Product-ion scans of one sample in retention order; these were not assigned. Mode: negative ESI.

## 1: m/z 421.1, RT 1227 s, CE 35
BEGIN PEAKS
375.0	999
376.0	89
END PEAKS

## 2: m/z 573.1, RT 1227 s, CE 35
BEGIN PEAKS
191.0	41
353.0	999
526.8	53
537.0	79
END PEAKS

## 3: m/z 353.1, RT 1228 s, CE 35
BEGIN PEAKS
179.0	39
191.0	999
192.0	67
END PEAKS

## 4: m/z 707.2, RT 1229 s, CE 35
BEGIN PEAKS
353.0	999
353.9	25
END PEAKS

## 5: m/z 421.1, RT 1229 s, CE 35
BEGIN PEAKS
375.0	999
376.1	98
END PEAKS

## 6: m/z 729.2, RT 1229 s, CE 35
BEGIN PEAKS
375.0	999
376.0	152
567.0	214
568.0	39
659.3	23
END PEAKS

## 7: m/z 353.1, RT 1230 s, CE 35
BEGIN PEAKS
179.1	39
191.0	999
192.1	73
END PEAKS

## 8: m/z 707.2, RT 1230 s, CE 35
BEGIN PEAKS
353.0	999
END PEAKS

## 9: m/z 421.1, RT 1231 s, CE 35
BEGIN PEAKS
375.0	999
376.0	94
END PEAKS

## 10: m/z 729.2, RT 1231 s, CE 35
BEGIN PEAKS
375.0	999
376.2	147
567.0	235
568.1	52
END PEAKS

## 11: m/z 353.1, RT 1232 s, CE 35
BEGIN PEAKS
179.0	37
191.0	999
192.0	66
END PEAKS

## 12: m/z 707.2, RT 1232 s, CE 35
BEGIN PEAKS
352.9	999
END PEAKS

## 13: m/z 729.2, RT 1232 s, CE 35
BEGIN PEAKS
375.1	999
376.1	130
566.9	193
568.0	49
END PEAKS

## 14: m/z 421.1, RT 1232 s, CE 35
BEGIN PEAKS
375.0	999
375.9	120
END PEAKS

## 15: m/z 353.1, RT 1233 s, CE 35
BEGIN PEAKS
179.0	40
191.0	999
192.0	70
END PEAKS

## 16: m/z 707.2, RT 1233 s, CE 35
BEGIN PEAKS
352.9	999
END PEAKS

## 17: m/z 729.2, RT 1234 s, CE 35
BEGIN PEAKS
375.1	999
376.0	123
567.0	251
568.0	51
END PEAKS

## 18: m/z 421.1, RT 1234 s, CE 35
BEGIN PEAKS
375.0	999
376.0	96
END PEAKS

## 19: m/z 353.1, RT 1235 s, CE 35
BEGIN PEAKS
179.0	41
191.0	999
192.0	73
END PEAKS

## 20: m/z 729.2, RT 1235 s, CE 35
BEGIN PEAKS
375.0	999
376.0	134
566.9	212
568.1	43
END PEAKS

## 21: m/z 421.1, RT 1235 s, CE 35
BEGIN PEAKS
375.1	999
376.1	93
END PEAKS

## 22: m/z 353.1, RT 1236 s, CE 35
BEGIN PEAKS
179.1	36
191.0	999
192.0	75
END PEAKS

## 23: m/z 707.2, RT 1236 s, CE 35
BEGIN PEAKS
353.0	999
353.9	26
END PEAKS

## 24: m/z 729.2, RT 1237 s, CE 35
BEGIN PEAKS
375.0	999
376.1	149
566.9	220
568.0	49
END PEAKS

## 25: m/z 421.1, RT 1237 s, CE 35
BEGIN PEAKS
375.0	999
376.1	77
END PEAKS

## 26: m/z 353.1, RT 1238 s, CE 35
BEGIN PEAKS
179.0	42
191.0	999
192.0	70
END PEAKS

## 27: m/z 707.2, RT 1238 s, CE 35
BEGIN PEAKS
352.9	999
END PEAKS

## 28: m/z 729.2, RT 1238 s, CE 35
BEGIN PEAKS
375.0	999
376.1	127
566.9	202
568.0	41
END PEAKS

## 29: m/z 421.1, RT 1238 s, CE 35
BEGIN PEAKS
375.0	999
376.0	114
END PEAKS

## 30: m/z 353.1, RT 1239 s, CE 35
BEGIN PEAKS
179.0	40
191.0	999
192.0	75
END PEAKS

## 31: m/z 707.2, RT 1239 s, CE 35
BEGIN PEAKS
352.9	999
353.9	28
END PEAKS

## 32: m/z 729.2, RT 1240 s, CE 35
BEGIN PEAKS
375.0	999
376.1	151
567.0	249
568.1	53
END PEAKS

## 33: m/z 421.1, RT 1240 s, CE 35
BEGIN PEAKS
375.0	999
376.0	132
END PEAKS

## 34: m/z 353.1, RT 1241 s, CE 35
BEGIN PEAKS
179.0	37
191.0	999
192.0	76
END PEAKS

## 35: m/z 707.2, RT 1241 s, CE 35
BEGIN PEAKS
353.0	999
354.1	59
END PEAKS

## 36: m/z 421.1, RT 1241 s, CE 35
BEGIN PEAKS
375.0	999
376.0	105
END PEAKS

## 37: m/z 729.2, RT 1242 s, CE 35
BEGIN PEAKS
375.0	999
376.1	142
567.0	211
568.0	50
659.2	55
660.1	20
END PEAKS

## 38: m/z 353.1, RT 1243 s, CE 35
BEGIN PEAKS
179.1	45
191.0	999
192.0	68
END PEAKS

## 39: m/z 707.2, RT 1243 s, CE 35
BEGIN PEAKS
350.9	21
353.0	999
354.1	48
659.4	20
660.8	26
END PEAKS

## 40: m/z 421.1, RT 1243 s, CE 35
BEGIN PEAKS
375.0	999
376.0	96
END PEAKS

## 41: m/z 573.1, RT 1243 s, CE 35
BEGIN PEAKS
191.0	33
347.8	24
352.9	999
504.9	22
525.8	21
526.9	63
END PEAKS

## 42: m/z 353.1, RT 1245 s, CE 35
BEGIN PEAKS
179.0	36
190.9	999
191.9	70
END PEAKS

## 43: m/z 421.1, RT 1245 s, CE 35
BEGIN PEAKS
375.0	999
375.9	91
END PEAKS

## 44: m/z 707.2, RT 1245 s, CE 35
BEGIN PEAKS
352.9	999
354.1	111
375.0	26
462.1	39
462.9	83
464.0	27
465.0	61
485.0	26
616.9	22
638.4	33
659.4	74
660.7	122
661.7	52
671.0	30
END PEAKS

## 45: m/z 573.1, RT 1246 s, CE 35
BEGIN PEAKS
191.0	46
347.8	44
348.9	25
349.9	30
352.9	999
502.8	28
504.8	24
525.7	39
526.8	128
528.0	33
END PEAKS

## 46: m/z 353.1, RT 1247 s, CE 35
BEGIN PEAKS
179.0	50
191.0	999
192.1	73
END PEAKS

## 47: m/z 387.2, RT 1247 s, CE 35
BEGIN PEAKS
113.0	32
142.8	22
163.1	583
164.2	46
178.9	24
206.9	999
208.1	82
223.0	36
225.2	43
318.9	49
341.0	120
342.1	65
343.1	20
344.0	48
347.8	126
349.9	27
369.2	292
370.3	21
END PEAKS

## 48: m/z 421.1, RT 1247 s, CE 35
BEGIN PEAKS
375.0	999
376.0	117
END PEAKS

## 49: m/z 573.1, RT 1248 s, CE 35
BEGIN PEAKS
207.0	24
347.8	50
348.7	24
352.9	999
503.6	44
504.8	59
525.1	54
525.9	64
526.9	108
527.8	31
554.8	22
END PEAKS

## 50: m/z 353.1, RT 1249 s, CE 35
BEGIN PEAKS
179.0	36
190.9	999
192.0	68
END PEAKS

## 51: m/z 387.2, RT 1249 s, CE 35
BEGIN PEAKS
113.0	21
143.0	23
161.0	27
163.1	553
164.1	56
179.0	27
207.0	999
208.0	106
223.0	49
224.0	31
225.2	33
246.8	24
248.1	23
318.9	64
328.8	35
341.0	109
342.2	75
344.1	28
347.8	118
349.9	21
369.1	352
370.2	49
END PEAKS

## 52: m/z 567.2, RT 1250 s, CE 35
BEGIN PEAKS
347.9	65
359.0	121
520.1	206
520.8	999
END PEAKS

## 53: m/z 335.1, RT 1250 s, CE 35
BEGIN PEAKS
173.0	999
174.0	68
END PEAKS

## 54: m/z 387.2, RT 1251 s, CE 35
BEGIN PEAKS
142.8	20
161.0	21
163.0	491
164.0	56
178.8	23
207.0	999
208.0	109
223.1	32
224.2	27
225.0	24
318.9	32
341.0	58
341.9	36
342.9	22
344.1	48
347.8	73
350.0	25
369.0	214
370.2	56
END PEAKS

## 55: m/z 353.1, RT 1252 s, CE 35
BEGIN PEAKS
179.1	41
191.0	999
192.1	67
294.9	32
END PEAKS

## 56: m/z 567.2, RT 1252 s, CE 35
BEGIN PEAKS
347.8	34
359.0	91
520.6	999
END PEAKS

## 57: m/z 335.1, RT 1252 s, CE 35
BEGIN PEAKS
173.0	999
174.0	51
END PEAKS

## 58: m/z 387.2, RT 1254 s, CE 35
BEGIN PEAKS
119.1	48
163.1	456
164.2	38
207.1	999
208.0	128
224.1	29
225.1	25
287.1	36
302.8	20
319.4	21
341.0	63
342.0	21
344.1	58
347.9	72
349.9	41
352.1	26
369.2	212
370.3	52
END PEAKS

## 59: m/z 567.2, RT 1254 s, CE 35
BEGIN PEAKS
347.9	24
359.0	98
520.0	176
520.7	999
END PEAKS

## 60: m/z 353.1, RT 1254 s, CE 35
BEGIN PEAKS
179.0	43
191.0	999
192.0	70
294.9	40
END PEAKS

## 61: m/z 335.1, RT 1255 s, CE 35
BEGIN PEAKS
173.0	999
174.0	56
END PEAKS

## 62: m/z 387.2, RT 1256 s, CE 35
BEGIN PEAKS
112.9	26
118.8	26
161.0	26
163.1	428
164.1	29
207.0	999
208.1	96
222.9	21
225.0	27
328.9	21
340.8	83
342.0	38
343.0	24
344.1	59
347.9	37
348.9	25
369.2	162
370.2	60
END PEAKS

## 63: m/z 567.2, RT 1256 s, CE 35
BEGIN PEAKS
347.9	30
359.0	87
520.6	999
END PEAKS

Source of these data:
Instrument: Thermo Scientific LTQ FT
